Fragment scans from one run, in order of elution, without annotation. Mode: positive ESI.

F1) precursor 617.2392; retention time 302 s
110.0582 = 37 | 128.9851 = 31 | 247.0433 = 39 | 273.1609 = 28 | 298.8917 = 26 | 355.1651 = 31 | 370.2738 = 27 | 381.1179 = 29 | 391.7954 = 34 | 392.4851 = 31 | 405.7696 = 28 | 468.2101 = 31 | 469.9258 = 40 | 470.1708 = 100 | 476.6850 = 41 | 489.5244 = 31 | 496.7996 = 29 | 570.9138 = 26 | 573.1559 = 27 | 593.6781 = 32 | 601.3846 = 29 | 614.5020 = 38

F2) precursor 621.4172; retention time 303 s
213.1118 = 2 | 248.1020 = 2 | 264.1930 = 2 | 288.8673 = 2 | 312.7969 = 2 | 331.1982 = 2 | 336.8587 = 2 | 342.0996 = 2 | 358.0785 = 2 | 359.0847 = 2 | 370.1593 = 2 | 378.9261 = 2 | 382.1253 = 2 | 416.0012 = 2 | 441.8562 = 2 | 471.1759 = 3 | 495.9532 = 1 | 530.2422 = 2 | 543.0895 = 2 | 616.6508 = 2 | 619.2456 = 2 | 621.4178 = 100

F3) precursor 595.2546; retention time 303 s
112.9608 = 12 | 113.1047 = 13 | 120.0843 = 16 | 121.0832 = 12 | 149.0096 = 12 | 166.0853 = 26 | 186.0957 = 14 | 202.0834 = 12 | 218.0644 = 100 | 219.0644 = 32 | 220.0596 = 17 | 237.1292 = 21 | 238.1252 = 18 | 243.0757 = 13 | 246.0584 = 29 | 248.0550 = 13 | 263.0845 = 15 | 317.0949 = 15 | 318.0982 = 13 | 342.1953 = 14 | 438.8365 = 12 | 451.4885 = 13

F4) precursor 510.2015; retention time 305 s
107.9117 = 36 | 117.0049 = 36 | 118.9896 = 34 | 120.0798 = 27 | 121.0020 = 30 | 164.0149 = 29 | 186.0873 = 33 | 200.0680 = 28 | 218.0608 = 100 | 220.0592 = 32 | 224.9519 = 35 | 229.8713 = 26 | 246.0671 = 36 | 249.9202 = 25 | 264.1959 = 23 | 300.8839 = 30 | 310.8353 = 25 | 317.1164 = 25 | 317.1483 = 34 | 342.2758 = 30 | 424.2412 = 28 | 441.2826 = 28

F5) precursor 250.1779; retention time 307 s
95.0947 = 59 | 109.0542 = 47 | 188.1104 = 25 | 196.0600 = 100 | 198.1334 = 40 | 198.9326 = 41 | 219.0333 = 47 | 234.1158 = 40

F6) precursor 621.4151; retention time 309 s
258.9333 = 19 | 297.9638 = 28 | 318.7423 = 15 | 330.9529 = 23 | 339.1243 = 18 | 346.9725 = 16 | 390.9454 = 15 | 417.3867 = 15 | 421.8267 = 15 | 422.9434 = 13 | 456.8079 = 20 | 470.1896 = 15 | 471.1913 = 18 | 471.6797 = 17 | 487.3388 = 18 | 520.0322 = 14 | 572.1517 = 20 | 601.2927 = 15 | 618.2434 = 21 | 619.4044 = 15 | 619.4126 = 36 | 621.4146 = 100

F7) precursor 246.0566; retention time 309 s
110.9349 = 28 | 121.0092 = 50 | 122.0180 = 28 | 128.0466 = 23 | 131.0847 = 24 | 132.0435 = 24 | 147.0626 = 34 | 147.1229 = 28 | 148.0684 = 25 | 149.0039 = 100 | 149.0971 = 21 | 150.0049 = 31 | 158.0847 = 28 | 167.0650 = 8 | 170.0626 = 32 | 171.0790 = 27 | 186.0911 = 53 | 200.9505 = 29 | 216.0215 = 32

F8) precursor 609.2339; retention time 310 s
95.0859 = 16 | 120.9847 = 18 | 123.0756 = 22 | 140.1053 = 37 | 158.1149 = 36 | 180.1056 = 17 | 273.0366 = 34 | 285.0349 = 36 | 287.0294 = 16 | 309.1572 = 18 | 313.0255 = 17 | 330.0555 = 27 | 331.0506 = 17 | 333.8777 = 17 | 342.0507 = 25 | 384.8889 = 17 | 424.1337 = 100 | 424.1886 = 20 | 425.1278 = 21 | 426.1268 = 39 | 563.2389 = 19 | 565.2363 = 18

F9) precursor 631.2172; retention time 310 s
133.0885 = 22 | 135.0890 = 15 | 176.1016 = 19 | 208.0344 = 18 | 265.1677 = 13 | 288.1580 = 17 | 295.1053 = 20 | 338.8824 = 15 | 396.9658 = 17 | 432.2653 = 14 | 435.8272 = 21 | 435.9478 = 19 | 450.2338 = 26 | 451.8866 = 18 | 466.8680 = 19 | 480.7922 = 19 | 523.0729 = 18 | 538.8445 = 19 | 555.2584 = 15 | 595.0860 = 17 | 610.1539 = 25 | 631.2214 = 100

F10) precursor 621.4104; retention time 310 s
129.0734 = 47 | 142.0683 = 39 | 148.9537 = 59 | 223.1588 = 40 | 310.0432 = 34 | 344.0720 = 46 | 346.1833 = 35 | 347.9074 = 43 | 358.0107 = 43 | 369.0688 = 43 | 420.8338 = 32 | 427.1370 = 32 | 428.7922 = 48 | 440.8193 = 41 | 458.1105 = 38 | 475.1962 = 37 | 516.9141 = 37 | 563.1041 = 40 | 570.7861 = 43 | 601.3317 = 32 | 619.4091 = 74 | 621.4144 = 100

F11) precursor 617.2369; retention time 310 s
110.0499 = 88 | 171.0555 = 68 | 222.1511 = 61 | 225.1254 = 69 | 228.0616 = 75 | 284.1514 = 66 | 348.8287 = 56 | 353.1280 = 71 | 359.0508 = 92 | 384.8342 = 61 | 400.1287 = 64 | 410.9343 = 69 | 418.1637 = 58 | 420.9604 = 93 | 437.4118 = 81 | 469.1069 = 61 | 470.1700 = 93 | 471.1770 = 100 | 517.0001 = 75 | 525.9949 = 63 | 547.0998 = 80 | 564.1720 = 66

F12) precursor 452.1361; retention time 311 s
123.1577 = 35 | 135.1543 = 30 | 147.1114 = 37 | 155.9397 = 33 | 165.1275 = 39 | 193.1452 = 66 | 194.1499 = 33 | 225.2747 = 29 | 229.1245 = 47 | 231.1298 = 29 | 238.1739 = 33 | 240.1874 = 41 | 244.1092 = 36 | 249.1582 = 38 | 273.1354 = 100 | 274.1335 = 34 | 275.1653 = 43 | 285.1508 = 43 | 313.1472 = 36 | 330.1867 = 36 | 331.1786 = 32 | 342.6519 = 32

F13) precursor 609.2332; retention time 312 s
123.1223 = 23 | 140.1564 = 25 | 194.1301 = 26 | 226.1690 = 28 | 244.1154 = 27 | 273.1343 = 32 | 285.1395 = 24 | 313.1590 = 43 | 315.1630 = 24 | 330.1777 = 58 | 332.1793 = 45 | 403.1966 = 26 | 424.2962 = 100 | 426.3008 = 35 | 432.2882 = 29 | 481.0837 = 23 | 496.9001 = 26 | 510.3065 = 26 | 515.3104 = 24 | 526.2627 = 24 | 543.2838 = 24 | 555.7841 = 33

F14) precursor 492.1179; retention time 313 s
113.0929 = 54 | 133.1046 = 48 | 181.1918 = 55 | 194.2094 = 68 | 196.2021 = 47 | 197.2306 = 51 | 206.1906 = 50 | 209.1949 = 50 | 237.2981 = 45 | 253.2890 = 64 | 259.2384 = 56 | 265.2930 = 99 | 273.2504 = 100 | 285.2530 = 79 | 310.3422 = 46 | 322.0934 = 50 | 330.2996 = 50 | 355.4027 = 89 | 377.7668 = 50 | 395.3864 = 47 | 424.4614 = 49 | 453.3769 = 46

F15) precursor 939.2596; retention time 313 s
273.2488 = 7 | 285.2574 = 7 | 313.2761 = 10 | 330.3159 = 22 | 332.3116 = 7 | 342.3244 = 8 | 344.3231 = 3 | 424.4700 = 100 | 425.4723 = 25 | 426.4684 = 31 | 427.4728 = 10 | 452.4867 = 11 | 453.4923 = 3

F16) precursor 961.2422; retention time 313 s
424.4709 = 4 | 425.4769 = 3 | 492.5104 = 100 | 493.5139 = 24 | 494.5092 = 31 | 495.5150 = 6

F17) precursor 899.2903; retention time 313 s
161.2104 = 6 | 253.2878 = 10 | 254.2933 = 4 | 265.2976 = 56 | 266.3024 = 9 | 273.2462 = 4 | 285.2592 = 3 | 293.3093 = 4 | 313.2781 = 5 | 330.3133 = 7 | 332.3163 = 5 | 342.3235 = 4 | 412.4831 = 100 | 413.4881 = 30 | 414.4893 = 6 | 424.4680 = 38 | 425.4707 = 10 | 426.4666 = 19 | 427.4681 = 4 | 452.4837 = 4

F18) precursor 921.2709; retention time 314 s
492.5099 = 100 | 493.5146 = 32 | 494.5096 = 32 | 495.5152 = 9

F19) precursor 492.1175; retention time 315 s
117.1093 = 49 | 119.1173 = 48 | 120.1276 = 44 | 132.1298 = 42 | 143.9269 = 43 | 162.1605 = 55 | 176.1175 = 51 | 181.1729 = 44 | 207.1577 = 44 | 208.1570 = 45 | 210.1493 = 45 | 223.1596 = 57 | 251.1761 = 41 | 253.1869 = 78 | 260.1553 = 100 | 262.1628 = 46 | 265.1893 = 45 | 266.1954 = 49 | 276.1421 = 45 | 337.1841 = 80 | 381.1916 = 51 | 387.2491 = 53

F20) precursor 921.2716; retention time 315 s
120.1341 = 9 | 260.0686 = 11 | 264.9551 = 9 | 265.1920 = 9 | 303.1521 = 9 | 359.2836 = 8 | 412.3164 = 33 | 455.5091 = 9 | 463.3431 = 10 | 485.0515 = 9 | 492.2055 = 12 | 492.3131 = 100 | 493.3228 = 41 | 494.3104 = 64 | 546.1389 = 10 | 562.3915 = 18 | 562.8737 = 9 | 580.4023 = 11 | 581.4236 = 10 | 678.2493 = 12 | 679.2521 = 13 | 790.3030 = 15

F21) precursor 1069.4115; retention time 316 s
286.0533 = 3 | 353.1301 = 5 | 354.1281 = 4 | 381.1210 = 3 | 399.1370 = 19 | 400.1344 = 6 | 546.2019 = 100 | 547.2039 = 29 | 548.2065 = 13

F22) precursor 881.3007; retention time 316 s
142.0372 = 6 | 207.9565 = 5 | 244.1858 = 9 | 255.9246 = 6 | 325.2165 = 7 | 347.7804 = 6 | 374.8566 = 5 | 399.1419 = 5 | 426.1945 = 9 | 444.2307 = 5 | 448.0605 = 7 | 448.2290 = 6 | 452.1478 = 100 | 453.1524 = 26 | 453.2321 = 8 | 454.1459 = 6 | 454.1786 = 11 | 457.1813 = 6 | 486.1258 = 6 | 568.2288 = 6 | 620.0496 = 6 | 736.0183 = 6

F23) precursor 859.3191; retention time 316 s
105.0741 = 23 | 115.0538 = 16 | 117.0521 = 16 | 132.0815 = 27 | 133.0864 = 19 | 224.0035 = 16 | 265.0822 = 23 | 266.0876 = 16 | 269.1248 = 17 | 290.8904 = 17 | 293.0908 = 19 | 412.1495 = 100 | 413.1570 = 40 | 414.1674 = 18 | 533.1066 = 19 | 540.1331 = 18 | 544.0861 = 16 | 546.2073 = 24 | 547.2289 = 21 | 562.1717 = 21 | 568.1649 = 25 | 647.2075 = 21

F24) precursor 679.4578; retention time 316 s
163.7956 = 2 | 165.0666 = 3 | 210.0512 = 2 | 247.1682 = 3 | 250.1771 = 8 | 250.2190 = 3 | 251.1804 = 2 | 255.1578 = 3 | 297.0327 = 3 | 302.0344 = 3 | 373.0322 = 2 | 405.9696 = 2 | 406.1260 = 3 | 448.0183 = 2 | 523.1537 = 2 | 548.1932 = 3 | 551.9790 = 3 | 568.1894 = 3 | 575.6024 = 2 | 620.1438 = 3 | 650.0918 = 3 | 679.4579 = 100

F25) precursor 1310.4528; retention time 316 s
107.9654 = 15 | 129.9838 = 16 | 220.0089 = 19 | 264.9435 = 17 | 399.1331 = 14 | 452.1467 = 100 | 453.1533 = 24 | 455.2173 = 12 | 456.7473 = 13 | 514.7477 = 13 | 537.1030 = 13 | 568.1819 = 17 | 569.1776 = 24 | 590.1765 = 16 | 592.2139 = 12 | 618.1430 = 13 | 762.0159 = 14 | 783.0598 = 18 | 808.7025 = 13 | 882.1168 = 12 | 1085.3834 = 14 | 1109.3561 = 12

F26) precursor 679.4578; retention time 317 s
104.0558 = 3 | 206.0841 = 4 | 250.1799 = 6 | 309.8051 = 3 | 315.1671 = 4 | 321.1526 = 4 | 347.1395 = 4 | 369.1301 = 3 | 371.2516 = 4 | 405.1610 = 4 | 408.0225 = 4 | 421.2383 = 4 | 429.2912 = 3 | 437.2163 = 3 | 494.1908 = 4 | 516.2267 = 4 | 518.1821 = 4 | 523.0914 = 4 | 582.0732 = 4 | 622.4672 = 3 | 677.8842 = 5 | 679.4606 = 100

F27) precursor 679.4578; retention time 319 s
107.9719 = 6 | 135.0081 = 6 | 156.0815 = 6 | 166.0761 = 6 | 224.0129 = 5 | 225.1046 = 6 | 250.1813 = 5 | 274.1655 = 5 | 278.2075 = 5 | 305.0728 = 6 | 305.2606 = 4 | 306.2769 = 6 | 331.2137 = 5 | 353.1168 = 5 | 410.0794 = 5 | 416.1150 = 5 | 442.8317 = 5 | 476.0166 = 4 | 478.0946 = 5 | 512.5295 = 5 | 622.4174 = 4 | 679.4607 = 100

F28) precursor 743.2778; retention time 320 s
124.0761 = 5 | 136.0747 = 25 | 137.0780 = 5 | 153.0186 = 13 | 164.0704 = 19 | 165.0161 = 5 | 191.0711 = 3 | 193.0116 = 7 | 209.0803 = 42 | 210.0831 = 5 | 221.0818 = 42 | 222.0860 = 4 | 249.0747 = 19 | 250.0799 = 5 | 316.0829 = 10 | 372.1451 = 100 | 373.1469 = 24 | 374.1446 = 3

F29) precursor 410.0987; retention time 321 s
135.0610 = 30 | 136.0766 = 48 | 137.0902 = 35 | 153.0157 = 29 | 164.0683 = 63 | 165.0193 = 30 | 191.0701 = 34 | 209.0768 = 100 | 213.0823 = 30 | 221.0881 = 50 | 230.9618 = 49 | 247.0262 = 40 | 248.0435 = 35 | 259.0223 = 36 | 267.2032 = 29 | 277.0359 = 66 | 283.0486 = 41 | 286.7165 = 32 | 297.0671 = 34 | 324.0438 = 30 | 377.0795 = 31 | 402.0691 = 43

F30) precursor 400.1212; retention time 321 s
97.0649 = 38 | 132.9436 = 27 | 136.0748 = 100 | 136.0992 = 15 | 153.0131 = 21 | 164.0683 = 19 | 165.0740 = 29 | 201.0883 = 21 | 212.9806 = 36 | 221.0700 = 14 | 229.0782 = 25 | 260.1320 = 22 | 261.1506 = 23 | 264.9889 = 33 | 265.0278 = 38 | 267.9097 = 22 | 289.0229 = 21 | 303.1423 = 32 | 354.0442 = 24 | 360.9875 = 14 | 380.3059 = 28 | 398.2310 = 17

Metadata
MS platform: maXis
Preparation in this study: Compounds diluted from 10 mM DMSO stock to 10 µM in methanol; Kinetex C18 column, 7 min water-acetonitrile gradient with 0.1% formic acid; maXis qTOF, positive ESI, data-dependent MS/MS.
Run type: standard
Method: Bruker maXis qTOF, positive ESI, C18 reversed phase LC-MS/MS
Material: natural product library compound MLS001146619
Data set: NIH Natural Products Library
Accession: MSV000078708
